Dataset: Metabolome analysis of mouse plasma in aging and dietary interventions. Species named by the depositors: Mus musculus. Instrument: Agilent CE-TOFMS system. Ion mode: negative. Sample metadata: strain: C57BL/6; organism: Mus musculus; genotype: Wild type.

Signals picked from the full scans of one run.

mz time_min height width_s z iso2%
94.992 25.55 1.8e3 19 - -
121.562 25.55 1.8e3 5 - -
92.315 25.56 3.1e3 7 - -
118.731 25.56 1.7e3 7 - -
121.382 25.57 1.9e3 3 - -
60.583 25.59 3.6e3 4 - -
60.122 25.60 8.3e3 10 - -
77.023 25.62 1.7e3 7 - -
121.229 25.64 2.2e3 3 - -
121.420 25.64 1.9e3 7 - -
121.760 25.64 1.5e3 9 - -
92.494 25.65 1.9e3 6 - -
58.750 25.66 4.3e3 4 - -
59.984 25.67 1.6e4 17 - -
92.471 25.67 2.2e3 8 - -
294.977 25.67 2.2e3 5 - -
61.091 25.68 3.1e3 29 - -
118.699 25.68 1.7e3 5 - -
92.220 25.69 4.4e3 5 - -
92.337 25.69 2.9e3 6 - -
124.036 25.69 1.5e3 5 - -
180.082 25.70 1.8e3 21 - -
61.109 25.72 2.7e3 5 - -
121.408 25.72 1.8e3 5 - -
118.364 25.73 1.9e3 5 - -
60.592 25.74 3.4e3 12 - -
294.983 25.74 2.4e3 9 - -
58.617 25.75 3.7e3 7 - -
119.517 25.77 1.7e4 8 - -
118.452 25.77 2.0e3 5 - -
119.900 25.78 7.1e3 6 - -
61.551 25.78 1.7e3 6 - -
60.483 25.79 4.0e3 3 - -
120.410 25.82 4.3e3 5 - -
58.546 25.82 3.4e3 4 - -
118.643 25.82 1.7e3 5 - -
120.602 25.83 3.5e3 6 - -
118.928 25.83 1.8e3 7 - -
92.163 25.84 5.1e3 6 - -
62.025 25.84 2.2e3 5 - -
94.993 25.84 1.8e3 11 - -
118.960 25.84 1.6e3 7 - -
124.036 25.84 1.5e3 9 - -
59.984 25.85 1.4e4 7 - -
60.624 25.85 3.5e3 3 - -
60.646 25.86 3.2e3 7 - -
137.045 25.86 1.7e3 44 - -
117.974 25.86 1.6e3 5 - -
59.980 25.87 1.5e4 15 - -
59.838 25.87 9.4e3 7 - -
58.688 25.87 4.0e3 10 - -
294.976 25.87 2.1e3 7 - -
106.019 25.87 1.8e3 5 - -
59.780 25.91 1.0e4 9 - -
60.556 25.92 3.5e3 7 - -
120.595 25.92 3.5e3 7 - -
92.595 25.92 1.5e3 5 - -
58.480 25.93 1.9e3 5 - -
61.556 25.93 1.8e3 6 - -
118.060 25.94 1.9e3 5 - -
106.021 25.94 1.8e3 13 - -
120.174 25.95 7.5e3 7 - -
120.423 25.95 4.2e3 7 - -
121.183 25.97 2.6e3 5 - -
60.946 25.97 2.5e3 4 - -
119.531 25.98 1.6e4 9 - -
60.167 25.98 6.6e3 13 - -
120.385 25.98 4.6e3 7 - -
92.382 25.99 2.7e3 7 - -
92.416 25.99 2.4e3 7 - -
121.440 25.99 1.9e3 9 - -
59.609 26.01 1.6e4 11 - -
120.800 26.01 2.8e3 7 - -
120.985 26.01 2.5e3 4 - -
59.717 26.02 1.2e4 8 - -
121.241 26.02 2.2e3 10 - -
92.215 26.03 4.2e3 7 - -
92.539 26.03 1.6e3 5 - -
58.942 26.04 4.7e3 5 - -
58.968 26.04 4.3e3 8 - -
120.512 26.04 3.8e3 10 - -
61.154 26.04 2.5e3 5 - -
59.984 26.05 1.5e4 25 - -
60.113 26.05 8.6e3 10 - -
118.833 26.05 1.7e3 6 - -
180.030 26.06 9.7e3 43 - -
60.280 26.06 5.5e3 6 - -
180.082 26.06 2.1e3 35 - -
137.045 26.06 1.6e3 14 - -
91.035 26.06 1.6e3 8 - -
118.883 26.06 1.6e3 7 - -
58.657 26.07 3.8e3 7 - -
60.837 26.07 2.8e3 9 - -
118.757 26.07 1.6e3 5 - -
119.506 26.08 1.7e4 7 - -
118.326 26.08 1.8e3 4 - -
123.991 26.08 1.5e3 7 - -
61.337 26.09 2.0e3 7 - -
61.364 26.09 1.9e3 5 - -
58.938 26.12 4.4e3 5 - -
92.539 26.12 1.7e3 3 - -
120.372 26.13 4.6e3 6 - -
61.428 26.13 1.8e3 7 - -
120.634 26.14 3.3e3 9 - -
61.437 26.14 1.7e3 5 - -
58.848 26.15 4.0e3 8 - -
60.294 26.16 5.5e3 7 - -
120.544 26.16 3.7e3 5 - -
61.469 26.16 1.7e3 5 - -
60.955 26.17 2.4e3 5 - -
92.143 26.18 1.0e4 6 - -
60.673 26.18 3.3e3 6 - -
60.900 26.18 2.6e3 5 - -
91.037 26.18 2.2e3 7 - -
60.547 26.19 3.8e3 5 - -
121.138 26.19 2.7e3 7 - -
155.005 26.19 1.7e3 9 - -
60.185 26.21 6.6e3 24 - -
92.214 26.22 4.3e3 9 - -
60.651 26.22 3.3e3 5 - -
118.972 26.22 1.8e3 9 - -
59.681 26.23 1.3e4 7 - -
58.608 26.25 3.6e3 7 - -
60.429 26.26 4.4e3 5 - -
106.018 26.26 1.8e3 11 - -
121.574 26.26 1.7e3 9 - -
92.164 26.27 5.5e3 10 - -
92.242 26.27 3.7e3 3 - -
96.970 26.27 1.7e3 7 - -
121.350 26.29 2.0e3 5 - -
61.492 26.29 1.8e3 5 - -
58.973 26.31 4.3e3 6 - -
120.800 26.31 2.8e3 4 - -
121.382 26.31 2.1e3 4 - -
77.024 26.31 1.6e3 13 - -
118.497 26.32 1.9e3 5 - -
118.935 26.32 1.9e3 7 - -
60.167 26.33 6.9e3 22 - -
123.991 26.33 1.6e3 10 - -
59.980 26.34 1.5e4 5 - -
118.592 26.36 1.8e3 7 - -
155.001 26.36 1.8e3 6 - -
120.283 26.38 5.3e3 3 - -
120.762 26.38 2.8e3 4 - -
119.925 26.40 7.5e3 4 - -
58.741 26.40 4.3e3 3 - -
58.626 26.40 3.7e3 6 - -
92.371 26.40 2.7e3 6 - -
60.130 26.41 8.6e3 8 - -
58.813 26.41 4.2e3 7 - -
120.244 26.42 5.7e3 6 - -
120.308 26.42 5.3e3 5 - -
61.196 26.42 2.4e3 4 - -
61.091 26.44 3.3e3 23 - -
62.038 26.44 2.3e3 7 - -
92.215 26.45 4.1e3 5 - -
119.531 26.46 1.6e4 9 - -
59.984 26.46 1.5e4 4 - -
60.149 26.46 8.6e3 5 - -
61.652 26.46 1.6e3 5 - -
59.721 26.47 1.2e4 6 - -
59.847 26.47 9.3e3 11 - -
60.090 26.48 1.0e4 7 - -
60.488 26.48 4.1e3 6 - -
61.223 26.51 2.3e3 5 - -
94.991 26.52 1.7e3 42 - -
96.974 26.52 1.7e3 20 - -
60.420 26.54 4.3e3 7 - -
58.884 26.55 4.0e3 6 - -
62.028 26.55 2.4e3 15 - -
118.250 26.56 2.0e3 5 - -
118.099 26.56 1.9e3 6 - -
137.045 26.56 1.6e3 14 - -
60.316 26.57 5.2e3 6 - -
92.148 26.58 9.9e3 5 - -
58.968 26.58 4.2e3 4 - -
60.587 26.58 3.6e3 9 - -
118.471 26.58 1.9e3 7 - -
61.647 26.58 1.6e3 5 - -
59.779 26.60 1.1e4 5 - -
120.321 26.60 4.7e3 7 - -
120.538 26.61 3.9e3 6 - -
121.395 26.61 2.0e3 5 - -
59.984 26.62 1.5e4 10 - -
59.739 26.64 1.2e4 5 - -
60.964 26.64 2.5e3 6 - -
121.472 26.64 1.9e3 7 - -
118.503 26.66 2.0e3 3 - -
119.772 26.67 9.5e3 5 - -
58.599 26.67 3.5e3 7 - -
121.497 26.67 1.7e3 7 - -
118.781 26.67 1.7e3 6 - -
117.935 26.67 1.5e3 7 - -
58.759 26.68 4.1e3 5 - -
60.773 26.68 2.9e3 8 - -
61.214 26.68 2.3e3 9 - -
92.527 26.70 1.8e3 5 - -
118.769 26.70 1.7e3 7 - -
65.999 26.71 1.5e3 7 - -
61.091 26.72 3.1e3 31 - -
